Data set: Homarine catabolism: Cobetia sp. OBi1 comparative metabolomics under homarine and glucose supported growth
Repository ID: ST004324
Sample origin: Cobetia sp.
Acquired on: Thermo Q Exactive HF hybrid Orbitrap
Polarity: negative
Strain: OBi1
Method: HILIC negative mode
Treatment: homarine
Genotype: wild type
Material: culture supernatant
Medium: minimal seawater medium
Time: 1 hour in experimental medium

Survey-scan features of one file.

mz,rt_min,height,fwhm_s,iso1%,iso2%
122.024,0.10,3.5e5,19,-,-
115.003,0.10,3.4e5,18,-,-
96.008,0.10,3.3e5,5,-,-
74.024,0.10,3.1e5,4,-,-
87.008,0.10,3.1e5,8,-,-
112.998,0.10,2.9e5,7,-,-
88.003,0.10,2.9e5,7,-,-
67.029,0.10,2.6e5,4,-,-
100.003,0.10,2.3e5,6,-,-
112.040,0.10,2.1e5,6,-,-
161.913,0.10,2.0e5,12,-,-
101.023,0.10,1.8e5,21,-,-
115.039,0.10,1.8e5,17,-,-
126.019,0.10,1.5e5,5,-,-
140.035,0.10,1.4e5,9,-,-
99.008,0.10,1.4e5,11,-,-
99.925,0.10,1.4e5,8,-,-
121.029,0.12,3.2e5,11,-,-
100.985,0.12,2.6e5,8,-,-
135.035,0.12,1.8e5,10,-,-
157.012,0.12,1.5e5,29,-,-
198.023,0.12,1.3e5,6,-,-
148.113,0.13,2.1e5,17,-,-
215.082,0.13,9.7e4,6,-,-
61.027,0.13,9.3e4,7,-,-
113.024,0.13,8.7e4,22,-,-
91.980,0.13,7.9e4,14,-,-
72.008,0.15,3.6e5,39,-,-
215.010,0.15,2.5e5,39,-,-
82.960,0.15,1.5e5,23,-,-
128.035,0.15,1.5e5,23,-,-
112.985,0.15,1.3e5,8,-,-
212.132,0.16,2.2e5,15,-,-
322.070,0.16,2.1e5,12,-,-
61.001,0.18,2.4e5,8,-,-
212.018,0.20,1.9e5,20,-,-
129.091,0.21,1.6e5,32,-,-
120.056,0.24,3.5e5,5,-,-
87.044,0.24,3.4e5,28,-,-
111.055,0.24,3.3e5,4,-,-
130.040,0.24,3.0e5,7,-,-
124.051,0.24,2.8e5,4,-,-
110.035,0.24,2.8e5,7,-,-
105.045,0.24,2.8e5,8,-,-
121.051,0.24,2.5e5,7,-,-
134.035,0.24,2.4e5,7,-,-
150.067,0.24,2.0e5,13,-,-
72.992,0.24,1.0e5,46,-,-
129.055,0.24,9.0e4,30,-,-
215.083,0.26,1.0e5,9,-,-
124.004,0.26,9.6e4,20,-,-
82.029,0.27,3.1e5,6,-,-
136.051,0.27,3.0e5,8,-,-
81.045,0.27,2.7e5,6,-,-
65.997,0.27,1.7e5,11,-,-
139.937,0.27,1.4e5,72,-,-
227.058,0.27,1.4e5,15,-,-
137.035,0.27,9.0e4,10,-,-
151.039,0.27,8.8e4,31,-,-
235.954,0.29,2.2e5,40,-,-
168.050,0.29,9.3e4,29,-,-
110.060,0.29,7.9e4,9,-,-
259.074,0.31,3.0e5,105,-,-
117.091,0.31,1.6e5,22,-,-
198.023,0.31,8.3e4,8,-,-
100.039,0.32,2.2e5,18,-,-
61.036,0.34,8.3e4,9,-,-
172.007,0.34,6.8e4,10,-,-
272.884,0.36,2.9e5,61,-,-
248.080,0.36,2.8e5,24,-,-
146.024,0.36,1.4e5,20,-,-
111.019,0.36,1.3e5,13,-,-
337.018,0.36,9.4e4,7,-,-
227.290,0.39,1.0e5,5,-,-
227.285,0.42,1.0e5,8,-,-
99.044,0.42,8.9e4,21,-,-
139.975,0.42,5.0e4,8,-,-
61.002,0.47,1.9e5,4,-,-
124.051,0.47,8.5e4,18,-,-
93.017,0.47,7.4e4,9,-,-
273.884,0.47,6.5e4,11,-,-
227.202,0.48,2.2e5,86,-,-
136.948,0.50,7.8e4,29,-,-
159.011,0.50,6.0e4,8,-,-
200.997,0.51,6.9e4,8,-,-
111.937,0.51,6.8e4,22,-,-
236.125,0.51,5.5e4,6,-,-
227.280,0.53,9.1e4,6,-,-
448.181,0.53,6.8e4,23,-,-
148.051,0.55,1.1e5,9,-,-
238.128,0.55,8.9e4,19,-,-
158.016,0.55,8.2e4,8,-,-
238.089,0.55,7.4e4,10,-,-
67.029,0.55,6.7e4,10,-,-
110.060,0.55,6.5e4,4,-,-
219.175,0.56,9.3e4,18,-,-
258.922,0.56,7.0e4,13,-,-
249.977,0.58,2.7e5,91,-,-
489.034,0.58,5.0e4,7,-,-
227.274,0.59,8.8e4,9,-,-
253.087,0.59,8.3e4,23,-,-
281.249,0.59,7.4e4,7,-,-
78.966,0.61,1.2e5,62,-,-
273.884,0.61,6.0e4,8,-,-
123.982,0.61,5.7e4,12,-,-
124.004,0.62,7.6e4,13,-,-
123.008,0.64,7.3e4,6,-,-
239.095,0.64,7.2e4,15,-,-
143.071,0.64,5.8e4,9,-,-
212.132,0.65,1.1e5,18,-,-
227.269,0.65,9.3e4,7,-,-
61.027,0.65,8.4e4,32,-,-
275.048,0.65,7.2e4,7,-,-
114.935,0.68,1.1e5,62,-,-
224.039,0.68,8.6e4,11,-,-
215.083,0.68,6.7e4,13,-,-
118.926,0.68,5.0e4,4,-,-
277.145,0.70,6.7e4,9,-,-
146.965,0.70,5.5e4,7,-,-
120.056,0.72,2.8e5,6,-,-
171.067,0.72,2.4e5,5,-,-
105.045,0.72,2.1e5,5,-,-
130.040,0.72,2.1e5,4,-,-
131.035,0.72,1.7e5,6,-,-
118.040,0.72,1.7e5,5,-,-
150.067,0.72,1.4e5,8,-,-
136.051,0.72,1.4e5,7,-,-
61.998,0.73,2.0e5,87,-,-
80.011,0.73,1.0e5,74,-,-
97.040,0.73,6.4e4,8,-,-
265.158,0.73,6.0e4,19,-,-
111.019,0.75,7.7e4,8,-,-
474.287,0.75,7.6e4,8,-,-
107.024,0.75,7.3e4,7,-,-
227.263,0.83,1.2e5,8,-,-
229.062,0.83,4.7e4,5,-,-
239.095,0.84,7.6e4,14,-,-
102.055,0.86,1.7e5,38,-,-
168.050,0.86,9.6e4,36,-,-
215.083,0.86,7.0e4,10,-,-
68.013,0.87,3.6e5,6,-,-
82.029,0.87,3.4e5,4,-,-
111.055,0.87,3.2e5,4,-,-
120.056,0.87,3.1e5,5,-,-
123.055,0.87,3.0e5,6,-,-
134.035,0.87,2.3e5,4,-,-
124.051,0.87,2.2e5,7,-,-
96.056,0.87,1.4e5,5,-,-
85.040,0.87,7.7e4,14,-,-
105.045,0.89,2.2e5,8,-,-
123.982,0.89,5.3e4,14,-,-
61.017,0.90,1.7e5,17,-,-
63.961,0.90,7.8e4,22,-,-
273.884,0.90,5.4e4,7,-,-
292.192,0.92,1.0e5,29,-,-
283.630,0.92,8.2e4,39,-,-
118.926,0.92,5.5e4,12,-,-
138.941,0.92,5.5e4,7,-,-
136.948,0.94,7.6e4,15,-,-
99.008,0.94,6.3e4,16,-,-
128.034,0.95,8.6e4,39,-,-
269.249,0.95,6.9e4,10,-,-
157.086,0.95,5.9e4,9,-,-
235.122,0.97,2.8e5,139,-,-
195.906,0.97,1.3e5,73,-,-
232.925,0.97,1.1e5,52,-,-
61.027,0.97,8.2e4,10,-,-
297.154,0.98,2.6e5,90,-,-
340.204,0.98,7.9e4,12,-,-
123.914,0.98,4.6e4,10,-,-
227.252,1.00,1.0e5,9,-,-
238.089,1.00,8.1e4,15,-,-
61.036,1.01,7.1e4,8,-,-
248.582,1.01,6.1e4,16,-,-
94.992,1.01,5.9e4,7,-,-
129.055,1.03,8.7e4,33,-,-
239.096,1.03,7.9e4,23,-,-
299.067,1.06,7.2e4,12,-,-
74.024,1.06,6.4e4,28,-,-
152.035,1.06,5.4e4,10,-,-
133.991,1.08,5.7e4,6,-,-
121.051,1.09,3.4e5,6,-,-
120.056,1.09,3.4e5,4,-,-
130.040,1.09,2.7e5,4,-,-
150.067,1.09,2.4e5,6,-,-
124.051,1.09,2.2e5,6,-,-
131.035,1.09,2.0e5,4,-,-
111.055,1.09,1.9e5,6,-,-
138.067,1.09,1.8e5,6,-,-
97.040,1.09,1.7e5,7,-,-
134.035,1.09,1.6e5,10,-,-
96.984,1.09,1.4e5,60,-,-
118.040,1.09,1.2e5,8,-,-
111.019,1.09,9.5e4,14,-,-
227.058,1.09,9.0e4,26,-,-
281.249,1.09,8.8e4,32,-,-
111.937,1.09,7.5e4,34,-,-
229.062,1.11,9.3e4,9,-,-
194.940,1.11,7.7e4,48,-,-
265.158,1.11,6.3e4,14,-,-
95.975,1.17,1.3e5,44,-,-
61.027,1.17,8.3e4,21,-,-
475.191,1.19,1.3e5,28,-,-
238.128,1.19,9.0e4,25,-,-
448.181,1.19,8.7e4,50,-,-
241.073,1.19,7.6e4,13,-,-
275.048,1.19,6.9e4,17,-,-
169.098,1.20,1.0e5,75,-,-
227.246,1.20,1.0e5,14,-,-
164.035,1.22,6.9e4,11,-,-
313.931,1.23,1.3e5,15,-,-
173.957,1.23,1.1e5,21,-,-
107.024,1.23,6.7e4,13,-,-
171.102,1.23,5.1e4,11,-,-
100.003,1.25,6.4e4,22,-,-
340.204,1.25,5.6e4,8,-,-
132.056,1.26,2.1e5,6,-,-
120.056,1.26,1.6e5,6,-,-
145.051,1.26,1.6e5,7,-,-
118.040,1.26,1.4e5,6,-,-
133.051,1.26,1.3e5,9,-,-
157.051,1.26,1.3e5,6,-,-
134.035,1.26,1.3e5,10,-,-
130.040,1.26,9.1e4,9,-,-
171.067,1.26,8.7e4,11,-,-
136.948,1.26,7.7e4,12,-,-
82.040,1.28,2.9e5,8,-,-
337.907,1.28,6.0e4,4,-,-
61.036,1.29,6.9e4,13,-,-
123.983,1.29,6.3e4,7,-,-
150.067,1.32,8.1e4,9,-,-
92.024,1.34,1.8e5,10,-,-
121.051,1.34,1.6e5,11,-,-
65.013,1.34,1.4e5,15,-,-
337.331,1.34,1.3e5,60,-,-
124.051,1.34,1.1e5,8,-,-
489.035,1.34,9.6e4,30,-,-
412.059,1.34,9.0e4,37,-,-
174.954,1.34,7.7e4,26,-,-
238.089,1.34,6.9e4,18,-,-
91.029,1.36,2.9e5,6,-,-
111.019,1.36,8.0e4,8,-,-
239.095,1.37,6.9e4,6,-,-
133.991,1.37,5.6e4,8,-,-
88.039,1.37,4.6e4,9,-,-
154.947,1.39,3.1e5,57,-,-
82.960,1.39,5.8e4,10,-,-
185.154,1.40,6.0e4,7,-,-
149.060,1.40,5.5e4,8,-,-
393.081,1.42,1.9e5,8,-,-
239.068,1.42,1.9e5,8,-,-
238.072,1.42,1.4e5,8,-,-
279.128,1.42,1.1e5,4,-,-
298.130,1.42,8.2e4,6,-,-
252.088,1.44,2.5e5,9,-,-
168.989,1.45,2.8e5,4,-,-
421.113,1.45,2.5e5,6,-,-
212.979,1.45,1.3e5,4,-,-
225.150,1.45,1.1e5,9,-,-
277.088,1.45,1.1e5,6,-,-
354.118,1.45,7.7e4,6,-,-
265.147,1.45,6.3e4,12,-,-
289.091,1.45,5.8e4,5,-,-
255.070,1.47,3.3e5,6,-,-
209.155,1.47,2.3e5,8,-,-
224.056,1.47,2.2e5,7,-,-
148.051,1.47,1.8e5,9,-,-
288.019,1.47,1.7e5,5,-,-
319.065,1.47,1.3e5,6,-,-
197.154,1.47,1.1e5,6,-,-
263.129,1.47,9.6e4,7,-,-
165.040,1.47,9.6e4,16,-,-
317.140,1.47,9.1e4,8,-,-
123.915,1.47,5.2e4,10,-,-
207.139,1.48,2.2e5,7,-,-
327.182,1.48,2.2e5,7,-,-
247.098,1.48,2.1e5,9,-,-
61.001,1.48,1.9e5,7,-,-
278.006,1.48,1.6e5,7,-,-
291.124,1.48,1.5e5,7,-,-
221.155,1.48,1.5e5,12,-,-
299.129,1.48,1.5e5,8,-,-
301.145,1.48,1.3e5,7,-,-
236.105,1.48,1.1e5,6,-,-
110.035,1.48,1.0e5,11,-,-
247.138,1.48,9.5e4,5,-,-
295.122,1.48,7.7e4,6,-,-
325.110,1.48,6.7e4,8,-,-
320.902,1.48,6.7e4,4,-,-
287.093,1.48,6.3e4,6,-,-
223.134,1.48,6.0e4,5,-,-
100.003,1.48,5.2e4,7,-,-
309.171,1.50,2.0e5,8,-,-
277.145,1.50,1.9e5,12,-,-
261.077,1.50,1.1e5,7,-,-
305.104,1.50,8.7e4,6,-,-
319.119,1.50,8.1e4,4,-,-
305.083,1.50,7.3e4,7,-,-
255.026,1.51,3.5e5,7,-,-
241.054,1.51,3.1e5,7,-,-
281.082,1.51,2.5e5,8,-,-
281.140,1.51,2.2e5,9,-,-
207.103,1.51,1.8e5,7,-,-
267.161,1.51,1.4e5,7,-,-
224.093,1.51,1.1e5,6,-,-
311.094,1.51,9.7e4,7,-,-
315.161,1.51,9.5e4,5,-,-
343.157,1.51,7.1e4,7,-,-
235.061,1.51,7.1e4,6,-,-
316.908,1.51,6.1e4,5,-,-
297.078,1.53,2.9e5,6,-,-
295.098,1.53,2.3e5,7,-,-
289.055,1.53,2.2e5,6,-,-
275.093,1.53,1.3e5,7,-,-
248.582,1.53,1.1e5,12,-,-
267.103,1.53,8.4e4,4,-,-
323.094,1.53,7.2e4,9,-,-
129.055,1.53,6.7e4,9,-,-
210.023,1.55,3.0e5,5,-,-
162.982,1.55,2.9e5,4,-,-
187.134,1.55,2.7e5,7,-,-
279.103,1.55,2.3e5,11,-,-
261.114,1.55,1.8e5,9,-,-
315.124,1.55,1.8e5,7,-,-
289.109,1.55,1.6e5,11,-,-
178.087,1.55,9.7e4,5,-,-
301.109,1.55,9.4e4,7,-,-
61.027,1.55,8.4e4,21,-,-
217.087,1.56,2.5e5,14,-,-
249.033,1.56,2.5e5,5,-,-
148.952,1.56,2.2e5,4,-,-
287.129,1.56,1.7e5,8,-,-
271.134,1.56,1.0e5,8,-,-
303.034,1.58,3.1e5,6,-,-
235.113,1.58,2.7e5,8,-,-
257.119,1.58,1.9e5,7,-,-
308.027,1.58,1.8e5,8,-,-
193.050,1.59,3.5e5,7,-,-
231.103,1.59,2.8e5,17,-,-
84.008,1.59,2.7e5,26,-,-
329.050,1.59,1.9e5,7,-,-
472.021,1.61,2.3e5,6,-,-
64.000,1.61,2.0e5,6,-,-
154.087,1.61,1.6e5,12,-,-
179.071,1.62,2.5e5,6,-,-
259.098,1.62,2.3e5,14,-,-
255.066,1.64,2.8e5,6,-,-
263.093,1.64,2.7e5,11,-,-
243.103,1.64,2.6e5,9,-,-
207.066,1.64,2.3e5,17,-,-
227.227,1.65,3.4e5,13,-,-
63.961,1.65,2.8e5,7,-,-
135.035,1.65,2.8e5,11,-,-
203.071,1.65,2.7e5,12,-,-
198.059,1.65,2.7e5,5,-,-
61.115,1.65,2.6e5,63,-,-
283.638,1.65,2.0e5,21,-,-
199.170,1.67,3.0e5,44,-,-
227.129,1.67,2.8e5,10,-,-
203.108,1.67,2.8e5,9,-,-
201.113,1.67,2.4e5,15,-,-
91.980,1.67,2.0e5,9,-,-
179.034,1.68,3.6e5,5,-,-
122.024,1.68,3.4e5,6,-,-
146.097,1.68,2.9e5,10,-,-
124.005,1.68,1.3e5,6,-,-
163.076,1.70,3.0e5,15,-,-
189.092,1.71,2.7e5,11,-,-
165.040,1.71,2.1e5,7,-,-
212.986,1.71,1.7e5,13,-,-
231.034,1.73,3.5e5,6,-,-
227.071,1.73,3.1e5,9,-,-
165.019,1.73,2.6e5,10,-,-
249.077,1.73,2.5e5,4,-,-
227.221,1.74,2.3e5,14,-,-
283.630,1.74,1.5e5,10,-,-
181.065,1.76,3.5e5,6,-,-
168.103,1.76,2.0e5,5,-,-
213.113,1.78,2.4e5,8,-,-
61.017,1.78,2.3e5,16,-,-
151.039,1.78,1.5e5,9,-,-
225.023,1.79,2.8e5,9,-,-
118.029,1.79,1.5e5,5,-,-
197.082,1.79,1.0e5,7,-,-
92.050,1.81,3.3e5,55,-,-
185.027,1.81,3.3e5,8,-,-
191.071,1.81,1.9e5,15,-,-
163.014,1.81,1.2e5,6,-,-
155.107,1.82,1.4e5,11,-,-
112.985,1.84,2.7e5,9,-,-
149.060,1.85,3.2e5,13,-,-
152.035,1.85,1.8e5,17,-,-
261.023,1.85,1.8e5,5,-,-
81.045,1.85,9.1e4,5,-,-
183.012,1.87,3.5e5,6,-,-
155.071,1.87,3.0e5,9,-,-
170.028,1.87,3.0e5,7,-,-
199.061,1.87,2.1e5,7,-,-
369.214,1.87,1.3e5,7,-,-
230.013,1.88,3.7e5,6,-,-
